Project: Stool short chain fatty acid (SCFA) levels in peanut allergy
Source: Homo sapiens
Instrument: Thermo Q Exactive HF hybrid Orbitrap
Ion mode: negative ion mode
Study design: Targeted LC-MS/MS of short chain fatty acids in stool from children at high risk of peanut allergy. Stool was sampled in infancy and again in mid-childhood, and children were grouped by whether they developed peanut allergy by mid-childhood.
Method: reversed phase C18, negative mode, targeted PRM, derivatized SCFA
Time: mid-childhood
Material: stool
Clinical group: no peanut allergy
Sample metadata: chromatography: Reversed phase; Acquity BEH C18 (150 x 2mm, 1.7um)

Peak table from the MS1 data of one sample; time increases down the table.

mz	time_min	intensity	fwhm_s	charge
154.9457	4.88	4.2e3	3	-
228.9601	4.89	6.4e3	59	-
179.0344	4.89	4.2e3	3	-
227.0385	4.89	7.8e3	2	-
204.9366	4.89	5.4e3	3	-
327.8597	4.89	4.7e3	2	-
277.9067	4.89	4.6e3	4	-
180.9229	4.90	9.8e3	4	-
171.0193	4.90	7.8e3	5	-
216.0129	4.90	6.3e3	2	-
204.9663	4.90	3.9e3	2	-
224.9130	4.91	5.6e3	51	-
315.1103	4.91	5.6e3	3	-
239.8967	4.91	4.8e3	3	-
234.9118	4.91	1.7e4	101	-
235.9922	4.91	9.2e3	1	-
215.9263	4.91	6.7e3	37	-
248.8906	4.91	5.6e3	2	-
198.0461	4.91	5.4e3	8	-
353.8570	4.91	5.2e3	4	-
335.8358	4.91	5.1e3	7	-
257.8579	4.91	4.9e3	2	-
158.9903	4.91	4.5e3	5	-
200.9402	4.91	3.8e3	1	-
433.8371	4.91	3.7e3	3	-
226.9001	4.92	6.6e3	10	-
166.9260	4.92	5.9e3	15	-
184.8948	4.92	5.9e3	5	-
171.8313	4.92	5.4e3	19	-
157.8713	4.93	8.0e3	6	-
303.9322	4.93	4.4e3	3	-
227.0383	4.93	7.2e3	3	-
365.8895	4.93	5.2e3	4	-
241.9136	4.93	5.1e3	13	-
256.9208	4.93	4.8e3	2	-
395.9617	4.93	4.8e3	3	-
438.8743	4.93	4.3e3	3	-
200.1288	4.93	4.3e3	4	-
184.0974	4.93	3.7e3	2	-
199.0971	4.94	5.0e3	5	-
154.9320	4.94	4.7e3	6	-
440.8901	4.94	4.7e3	19	-
170.8702	4.94	4.5e3	4	-
225.0618	4.94	4.2e3	3	-
218.9701	4.94	4.2e3	2	-
214.0331	4.94	3.9e3	4	-
157.8714	4.95	8.3e3	6	-
201.9057	4.95	5.9e3	51	-
211.9079	4.95	5.3e3	4	-
181.9169	4.95	5.2e3	3	-
244.8881	4.95	3.8e3	5	-
468.8973	4.95	6.1e3	6	-
333.8777	4.95	5.3e3	9	-
159.9645	4.95	4.9e3	28	-
214.8920	4.95	4.0e3	4	-
196.9465	4.96	1.6e4	8	-
176.9224	4.96	7.9e3	58	-
180.9229	4.96	7.3e3	2	-
181.9313	4.96	5.2e3	2	-
244.9479	4.96	5.1e3	19	-
329.9375	4.96	4.4e3	4	-
363.8762	4.96	6.1e3	11	-
230.8999	4.96	5.5e3	16	-
328.8948	4.96	5.3e3	39	-
402.8992	4.96	5.0e3	18	-
300.9195	4.96	4.7e3	4	-
158.0144	4.96	4.2e3	4	-
174.9143	4.97	7.9e3	14	-
208.9733	4.97	6.4e3	5	-
287.9132	4.97	6.0e3	14	-
316.8748	4.97	5.3e3	2	-
170.8326	4.97	5.2e3	1	-
289.8905	4.97	5.0e3	5	-
184.0221	4.97	4.3e3	2	-
415.8672	4.97	4.2e3	2	-
366.8699	4.97	3.7e3	2	-
250.9648	4.97	1.3e4	53	-
249.9188	4.97	4.9e3	12	-
283.9544	4.97	4.6e3	12	-
299.8415	4.97	4.2e3	4	-
164.0458	4.97	4.0e3	2	-
240.8708	4.98	6.3e3	8	-
204.9664	4.98	3.9e3	2	-
203.0558	4.99	1.8e4	4	-
207.9186	4.99	7.6e3	8	-
320.8866	4.99	6.6e3	47	-
198.1131	4.99	6.2e3	13	-
226.9005	4.99	5.5e3	4	-
159.0848	4.99	4.9e3	12	-
365.8494	4.99	4.1e3	2	-
218.9632	4.99	5.7e3	25	-
210.9496	4.99	5.3e3	5	-
383.8518	4.99	4.5e3	10	-
242.8874	4.99	4.2e3	1	-
271.0439	5.00	1.0e4	3	-
174.9965	5.00	6.5e3	4	-
353.8570	5.00	6.3e3	11	-
316.8876	5.00	4.5e3	4	-
259.9098	5.00	4.0e3	4	-
316.8492	5.00	3.9e3	4	-
252.8837	5.00	3.8e3	3	-
186.1130	5.00	1.2e4	3	-
249.0299	5.00	5.4e3	6	-
307.8751	5.00	4.3e3	8	-
235.9888	5.01	1.1e4	3	-
385.9393	5.01	6.9e3	18	-
227.0382	5.01	6.0e3	2	-
240.9029	5.01	5.1e3	6	-
154.9457	5.01	5.1e3	6	-
323.8693	5.01	4.5e3	2	-
195.9066	5.01	4.1e3	2	-
389.8918	5.01	4.1e3	3	-
365.8895	5.01	5.6e3	3	-
257.0491	5.01	5.1e3	3	-
173.1177	5.01	4.9e3	25	-
170.0816	5.01	4.1e3	2	-
187.9339	5.02	5.5e3	17	-
211.0973	5.02	5.0e3	5	-
155.0306	5.02	4.6e3	3	-
436.8775	5.02	3.9e3	2	-
292.9871	5.02	7.4e3	42	-
248.8910	5.02	5.8e3	6	-
211.9079	5.02	4.9e3	2	-
340.8865	5.02	4.7e3	5	-
182.9210	5.03	6.6e3	15	-
226.9003	5.03	5.7e3	13	-
154.9320	5.03	3.8e3	5	-
166.0137	5.03	7.2e3	4	-
256.9208	5.03	4.3e3	13	-
405.8767	5.03	3.8e3	2	-
157.8716	5.04	9.6e3	3	-
468.8971	5.04	6.5e3	2	-
181.9169	5.04	4.6e3	3	-
390.8748	5.04	4.5e3	6	-
289.0945	5.04	5.8e3	2	-
337.1158	5.04	3.9e3	2	-
235.9904	5.04	1.3e4	3	-
174.9965	5.04	7.0e3	3	-
207.9841	5.04	6.3e3	3	-
199.0971	5.04	5.2e3	3	-
195.9242	5.04	3.7e3	4	-
237.8879	5.05	3.9e3	4	-
231.8712	5.05	3.8e3	5	-
327.9215	5.05	6.8e3	48	-
158.9903	5.05	5.2e3	2	-
159.0848	5.05	5.0e3	9	-
320.8912	5.05	4.9e3	4	-
170.8702	5.05	4.9e3	7	-
159.8860	5.05	4.1e3	1	-
321.9119	5.06	5.8e3	8	-
204.9663	5.06	4.6e3	8	-
405.8767	5.06	4.5e3	6	-
200.9402	5.06	4.2e3	4	-
155.0306	5.06	3.8e3	3	-
204.9020	5.06	3.7e3	7	-
255.9220	5.06	5.3e3	9	-
201.0765	5.06	4.3e3	3	-
194.9268	5.06	4.3e3	1	-
241.9137	5.06	4.2e3	6	-
347.9426	5.06	4.0e3	2	-
171.0193	5.07	5.7e3	14	-
242.8874	5.07	5.1e3	6	-
385.8682	5.07	4.0e3	1	-
365.8896	5.08	5.2e3	3	-
288.9535	5.08	4.7e3	6	-
160.8413	5.08	4.1e3	2	-
210.9622	5.08	4.0e3	1	-
180.9229	5.08	9.5e3	8	-
393.8499	5.08	5.1e3	18	-
320.8646	5.08	4.5e3	3	-
345.9020	5.08	4.2e3	4	-
360.1054	5.08	7.5e3	5	-
354.8968	5.08	5.5e3	5	-
155.9307	5.08	5.3e3	23	-
213.8874	5.09	5.2e3	14	-
158.0144	5.09	4.5e3	3	-
196.9464	5.09	1.4e4	2	-
161.0448	5.09	4.6e3	12	-
436.8776	5.09	4.0e3	7	-
207.9186	5.10	6.9e3	5	-
211.9079	5.10	4.9e3	5	-
244.8882	5.10	4.8e3	4	-
249.9188	5.10	4.6e3	12	-
235.9902	5.11	1.2e4	5	-
207.9840	5.11	6.1e3	12	-
249.0301	5.11	5.5e3	7	-
225.0618	5.11	5.4e3	7	-
156.9868	5.11	5.3e3	12	-
296.8905	5.11	4.8e3	8	-
204.9365	5.11	4.6e3	13	-
213.0224	5.11	4.4e3	7	-
216.9092	5.11	4.4e3	8	-
246.9365	5.11	7.7e3	71	-
174.9962	5.11	7.4e3	8	-
268.9073	5.11	4.4e3	8	-
248.0402	5.11	4.2e3	3	-
369.9221	5.11	4.1e3	14	-
333.9298	5.11	3.9e3	4	-
341.9059	5.12	5.9e3	18	-
198.8850	5.12	5.9e3	16	-
255.9511	5.12	4.5e3	6	-
210.9496	5.12	4.3e3	3	-
179.0344	5.12	4.2e3	14	-
210.9622	5.12	3.7e3	2	-
157.8717	5.12	9.9e3	6	-
240.9029	5.12	4.6e3	8	-
176.9515	5.12	8.6e3	83	-
155.0454	5.12	5.5e3	8	-
160.8412	5.12	4.7e3	3	-
213.9183	5.12	4.6e3	9	-
316.8875	5.12	4.0e3	2	-
227.0384	5.13	9.2e3	6	-
316.8749	5.13	5.6e3	8	-
199.0971	5.13	5.3e3	2	-
363.8762	5.13	4.9e3	6	-
398.8870	5.13	4.5e3	5	-
155.0306	5.13	4.3e3	3	-
159.8686	5.14	3.8e3	2	-
228.9825	5.14	4.4e3	2	-
195.9066	5.14	4.3e3	2	-
323.9094	5.14	4.3e3	3	-
376.9040	5.14	3.7e3	3	-
248.9095	5.15	6.1e3	66	-
169.0499	5.15	5.7e3	41	-
248.8909	5.15	5.3e3	10	-
218.9701	5.15	5.1e3	3	-
300.9195	5.15	4.5e3	5	-
235.9922	5.15	7.7e3	1	-
294.9857	5.15	4.9e3	3	-
154.9320	5.15	4.3e3	4	-
430.8630	5.15	3.9e3	3	-
333.0185	5.15	3.9e3	2	-
174.9976	5.16	5.1e3	1	-
327.8597	5.16	4.2e3	5	-
387.1151	5.16	3.9e3	3	-
268.8430	5.17	4.9e3	3	-
231.8537	5.17	4.4e3	3	-
182.9211	5.18	7.4e3	23	-
468.8972	5.18	5.4e3	4	-
489.8713	5.18	5.0e3	6	-
321.0594	5.18	1.1e4	3	-
231.8712	5.18	5.3e3	3	-
249.0290	5.18	4.8e3	2	-
180.9230	5.19	1.1e4	11	-
348.0566	5.19	8.3e3	3	-
389.0253	5.19	7.9e3	3	-
198.0461	5.19	4.4e3	18	-
169.0111	5.19	4.1e3	3	-
303.9377	5.19	3.9e3	3	-
264.0763	5.19	2.2e4	4	-
360.9780	5.19	1.8e4	3	-
475.9890	5.19	1.5e4	4	-
393.0371	5.19	1.4e4	3	-
301.0525	5.19	1.3e4	3	-
361.0465	5.19	1.2e4	3	-
361.0560	5.19	1.2e4	3	-
467.0413	5.19	1.1e4	3	-
381.0149	5.19	7.1e3	2	-
237.9076	5.19	5.4e3	21	-
397.9726	5.19	4.4e3	3	-
235.9624	5.19	4.3e3	12	-
334.8809	5.20	6.8e3	17	-
283.9543	5.20	4.5e3	2	-
359.9697	5.20	2.0e4	4	-
350.1473	5.20	1.0e4	2	-
228.9028	5.20	8.2e3	61	-
280.9196	5.20	6.7e3	54	-
323.8694	5.20	4.5e3	5	-
321.0375	5.21	1.9e4	4	-
323.0345	5.21	7.7e3	3	-
461.0246	5.21	6.3e3	3	-
181.9169	5.21	4.7e3	10	-
396.9542	5.21	4.5e3	3	-
288.9007	5.21	1.3e4	51	-
362.9753	5.21	1.2e4	4	-
215.0922	5.21	5.9e3	62	-
257.8194	5.21	5.0e3	15	-
154.9320	5.21	4.7e3	18	-
157.8716	5.21	1.1e4	5	-
354.8962	5.21	5.5e3	2	-
272.0353	5.21	5.0e3	3	-
398.9517	5.21	4.8e3	2	-
194.9268	5.21	4.7e3	6	-
307.8751	5.21	3.9e3	6	-
373.9056	5.21	3.9e3	3	-
361.9675	5.22	1.3e4	4	-
255.8612	5.22	4.9e3	6	-
156.9868	5.22	4.8e3	2	-
316.8877	5.22	4.6e3	4	-
278.9216	5.22	1.0e4	55	-
336.8911	5.22	4.7e3	5	-
171.0193	5.22	4.0e3	1	-
166.0138	5.23	5.8e3	13	-
358.1009	5.23	3.7e3	1	-
235.9903	5.23	1.1e4	4	-
174.9965	5.23	7.6e3	4	-
290.8989	5.23	6.5e3	54	-
264.9096	5.23	4.5e3	3	-
237.8975	5.24	9.4e3	57	-
379.0875	5.24	9.0e3	3	-
157.8715	5.24	8.6e3	4	-
363.0927	5.24	7.3e3	3	-
420.2735	5.24	6.7e3	2	-
410.1017	5.24	5.8e3	2	-
319.8879	5.24	5.2e3	4	-
249.0300	5.24	5.1e3	4	-
200.1288	5.24	3.8e3	4	-
196.9465	5.24	1.7e4	11	-
265.0945	5.24	1.2e4	3	-
468.8972	5.24	7.5e3	1	-
343.8939	5.24	6.3e3	19	-
333.0185	5.24	4.4e3	2	-
195.0600	5.24	4.2e3	2	-
160.8413	5.25	5.3e3	14	-
211.0973	5.25	4.9e3	18	-
198.8849	5.25	4.3e3	2	-
196.8943	5.25	5.3e3	20	-
316.8749	5.25	4.9e3	14	-
230.8998	5.25	4.8e3	5	-
254.9058	5.25	4.5e3	9	-
194.9461	5.25	5.0e3	19	-
275.8244	5.25	4.1e3	3	-
184.8953	5.26	4.6e3	6	-
210.9622	5.26	5.4e3	2	-
173.1177	5.26	5.3e3	12	-
171.0193	5.28	4.7e3	2	-
154.9457	5.28	5.9e3	22	-
198.1132	5.28	4.7e3	9	-
311.8523	5.28	4.4e3	7	-
402.8992	5.28	4.4e3	8	-
268.9073	5.28	4.0e3	7	-
321.9119	5.29	5.3e3	13	-
241.9137	5.29	5.2e3	8	-
216.0129	5.29	4.9e3	4	-
244.8882	5.29	4.9e3	4	-
163.8967	5.29	4.6e3	4	-
363.8762	5.29	4.5e3	3	-
303.1677	5.29	5.9e3	2	-
462.8795	5.29	4.3e3	4	-
395.9617	5.29	4.3e3	5	-
157.0862	5.29	4.0e3	4	-
231.8537	5.29	3.9e3	9	-
198.9224	5.30	1.7e4	89	-
235.9907	5.30	1.2e4	3	-
174.9967	5.30	7.8e3	3	-
249.0304	5.30	5.8e3	6	-
285.8533	5.30	5.7e3	12	-
371.1551	5.30	4.5e3	1	-
365.8895	5.30	4.5e3	2	-
213.9184	5.30	4.4e3	5	-
255.8223	5.30	4.4e3	8	-
154.9729	5.30	2.1e4	28	-
373.9057	5.30	4.6e3	7	-
198.8848	5.30	4.3e3	2	-
204.9664	5.30	4.2e3	13	-
264.9095	5.30	4.1e3	6	-
469.9134	5.31	4.8e3	5	-
398.8870	5.31	4.5e3	11	-
199.0972	5.31	4.9e3	16	-
294.1100	5.31	4.2e3	1	-
196.9465	5.31	1.8e4	5	-
207.9186	5.31	6.7e3	10	-
285.1711	5.31	5.9e3	2	-
248.8914	5.31	5.3e3	5	-
181.9169	5.31	4.9e3	5	-
156.9868	5.31	4.5e3	12	-
201.0764	5.31	4.1e3	4	-
355.8621	5.32	4.9e3	6	-
160.9820	5.32	4.0e3	2	-
210.9622	5.32	3.8e3	2	-
213.8874	5.32	4.1e3	6	-
405.8767	5.32	3.9e3	5	-
180.9294	5.33	7.3e3	14	-
166.0138	5.33	5.4e3	11	-
340.8865	5.33	4.5e3	8	-
208.9733	5.33	4.1e3	8	-
170.8702	5.33	4.0e3	11	-
211.9078	5.33	3.9e3	5	-
418.8464	5.33	3.8e3	8	-
235.9904	5.33	1.1e4	4	-
158.0144	5.33	5.1e3	5	-
187.9339	5.33	5.1e3	10	-
226.9001	5.33	5.0e3	10	-
180.9120	5.33	3.8e3	3	-
174.9965	5.34	7.3e3	4	-
214.0331	5.34	4.3e3	5	-
430.9288	5.35	5.0e3	6	-
283.9544	5.35	4.7e3	22	-
196.9435	5.35	4.1e3	2	-
216.9092	5.35	3.8e3	2	-
231.8632	5.35	3.7e3	3	-
166.9072	5.35	4.3e3	3	-
159.0848	5.35	4.3e3	2	-
265.9280	5.35	3.7e3	5	-
300.9195	5.36	4.1e3	5	-
244.8882	5.36	3.9e3	3	-
180.9230	5.36	1.1e4	5	-
298.9418	5.36	3.9e3	6	-
218.9632	5.37	4.5e3	2	-
323.8694	5.37	4.3e3	3	-
